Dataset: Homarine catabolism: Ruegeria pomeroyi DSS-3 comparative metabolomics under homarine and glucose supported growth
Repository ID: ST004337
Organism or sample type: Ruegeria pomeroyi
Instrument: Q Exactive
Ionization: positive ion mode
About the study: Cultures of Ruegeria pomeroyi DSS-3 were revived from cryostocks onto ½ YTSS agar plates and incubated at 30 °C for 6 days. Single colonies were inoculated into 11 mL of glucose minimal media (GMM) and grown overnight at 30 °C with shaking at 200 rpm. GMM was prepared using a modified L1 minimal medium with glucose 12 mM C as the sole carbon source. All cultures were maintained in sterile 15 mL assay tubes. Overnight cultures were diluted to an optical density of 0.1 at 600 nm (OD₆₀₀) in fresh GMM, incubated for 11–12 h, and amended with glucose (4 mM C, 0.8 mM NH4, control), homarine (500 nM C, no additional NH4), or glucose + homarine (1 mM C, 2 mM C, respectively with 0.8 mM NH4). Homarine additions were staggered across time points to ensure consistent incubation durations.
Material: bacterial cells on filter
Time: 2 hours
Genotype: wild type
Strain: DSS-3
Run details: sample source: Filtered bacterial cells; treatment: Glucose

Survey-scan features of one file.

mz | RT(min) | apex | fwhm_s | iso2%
109.0764 | 7.66 | 2.9e4 | 19 | -
115.9480 | 7.67 | 5.6e4 | 12 | -
67.0424 | 7.67 | 4.0e4 | 13 | -
396.3948 | 7.67 | 3.5e4 | 64 | -
166.0464 | 7.67 | 3.1e4 | 24 | -
355.3683 | 7.67 | 3.1e4 | 15 | -
111.0920 | 7.67 | 2.8e4 | 28 | -
148.0394 | 7.67 | 2.4e4 | 4 | -
197.0397 | 7.69 | 7.3e4 | 35 | -
97.9918 | 7.69 | 5.0e4 | 11 | -
121.0400 | 7.69 | 4.5e4 | 14 | -
229.1992 | 7.69 | 4.4e4 | 84 | -
506.7930 | 7.69 | 3.9e4 | 19 | -
607.7421 | 7.69 | 3.9e4 | 13 | -
171.1381 | 7.69 | 2.9e4 | 14 | -
65.0268 | 7.69 | 2.4e4 | 7 | -
111.0669 | 7.71 | 2.9e4 | 38 | -
513.7468 | 7.71 | 2.4e4 | 22 | -
199.0377 | 7.72 | 9.1e4 | 34 | -
315.3006 | 7.72 | 3.1e4 | 52 | -
84.0580 | 7.72 | 2.9e4 | 10 | -
85.0766 | 7.74 | 9.2e4 | 4 | -
113.1077 | 7.74 | 8.7e4 | 13 | -
152.0474 | 7.74 | 7.4e4 | 81 | -
176.1396 | 7.74 | 6.0e4 | 41 | -
105.0452 | 7.74 | 5.7e4 | 134 | -
119.0836 | 7.74 | 4.4e4 | 25 | -
63.0809 | 7.74 | 2.1e4 | 12 | -
62.0730 | 7.75 | 9.0e4 | 12 | -
120.1021 | 7.75 | 8.6e4 | 17 | -
508.7913 | 7.75 | 4.7e4 | 12 | -
116.9849 | 7.75 | 4.6e4 | 22 | -
172.0968 | 7.75 | 3.9e4 | 23 | -
189.0739 | 7.75 | 3.5e4 | 12 | -
603.7458 | 7.75 | 3.3e4 | 20 | -
610.6991 | 7.75 | 2.8e4 | 14 | -
154.0864 | 7.75 | 2.7e4 | 20 | -
192.1749 | 7.75 | 2.3e4 | 39 | -
125.1070 | 7.77 | 8.4e4 | 23 | -
125.1096 | 7.77 | 5.0e4 | 16 | -
187.1443 | 7.77 | 4.8e4 | 5 | -
310.8900 | 7.77 | 3.4e4 | 16 | -
117.1139 | 7.77 | 3.3e4 | 27 | -
225.9825 | 7.78 | 3.4e4 | 39 | -
275.1753 | 7.78 | 2.2e4 | 31 | -
119.1263 | 7.80 | 8.1e4 | 23 | -
124.1261 | 7.80 | 4.2e4 | 17 | -
605.7436 | 7.80 | 4.2e4 | 22 | -
371.3269 | 7.80 | 2.8e4 | 11 | -
168.1232 | 7.80 | 2.0e4 | 20 | -
172.1098 | 7.80 | 1.9e4 | 20 | -
680.4802 | 7.80 | 1.8e4 | 18 | -
142.0803 | 7.81 | 7.6e4 | 9 | -
123.7429 | 7.81 | 4.0e4 | 18 | -
124.4592 | 7.81 | 3.6e4 | 11 | -
312.8879 | 7.81 | 3.2e4 | 18 | -
88.0512 | 7.81 | 3.0e4 | 51 | -
159.0919 | 7.81 | 2.6e4 | 18 | -
199.1695 | 7.81 | 2.6e4 | 11 | -
400.2443 | 7.81 | 2.5e4 | 20 | -
237.1962 | 7.81 | 2.1e4 | 16 | -
183.1017 | 7.81 | 1.9e4 | 39 | -
114.9868 | 7.83 | 5.3e4 | 19 | -
227.9805 | 7.83 | 4.1e4 | 46 | -
193.1338 | 7.83 | 3.2e4 | 31 | -
372.1515 | 7.83 | 2.5e4 | 16 | -
142.1227 | 7.83 | 2.4e4 | 39 | -
136.0507 | 7.83 | 2.4e4 | 24 | -
148.0394 | 7.83 | 2.0e4 | 21 | -
278.2114 | 7.83 | 2.0e4 | 18 | -
342.2024 | 7.85 | 2.9e4 | 35 | -
504.7958 | 7.85 | 2.8e4 | 3 | -
398.3741 | 7.85 | 2.7e4 | 8 | -
162.1107 | 7.85 | 2.7e4 | 18 | -
149.0598 | 7.85 | 2.2e4 | 68 | -
292.0735 | 7.85 | 2.0e4 | 11 | -
141.0339 | 7.87 | 4.2e4 | 22 | -
226.1592 | 7.87 | 3.1e4 | 55 | -
65.0268 | 7.87 | 1.9e4 | 77 | -
420.3325 | 7.87 | 1.8e4 | 6 | -
81.0454 | 7.88 | 9.7e4 | 6 | -
74.0608 | 7.88 | 6.1e4 | 10 | -
133.0722 | 7.88 | 2.4e4 | 7 | -
156.1384 | 7.88 | 2.1e4 | 58 | -
220.1182 | 7.88 | 1.8e4 | 4 | -
125.0964 | 7.88 | 1.6e4 | 49 | -
289.1759 | 7.88 | 1.5e4 | 23 | -
291.0701 | 7.90 | 1.2e5 | 18 | -
100.1126 | 7.90 | 1.2e5 | 76 | -
145.9856 | 7.90 | 4.0e4 | 34 | -
392.2873 | 7.90 | 2.0e4 | 19 | -
151.0867 | 7.90 | 1.8e4 | 54 | -
438.3798 | 7.90 | 1.5e4 | 6 | -
112.0621 | 7.91 | 1.4e5 | 12 | -
307.0439 | 7.91 | 4.6e4 | 24 | -
96.0449 | 7.91 | 4.5e4 | 24 | -
96.0561 | 7.91 | 4.3e4 | 13 | -
120.0559 | 7.91 | 4.0e4 | 8 | -
85.0515 | 7.91 | 3.0e4 | 30 | -
107.0608 | 7.91 | 2.9e4 | 16 | -
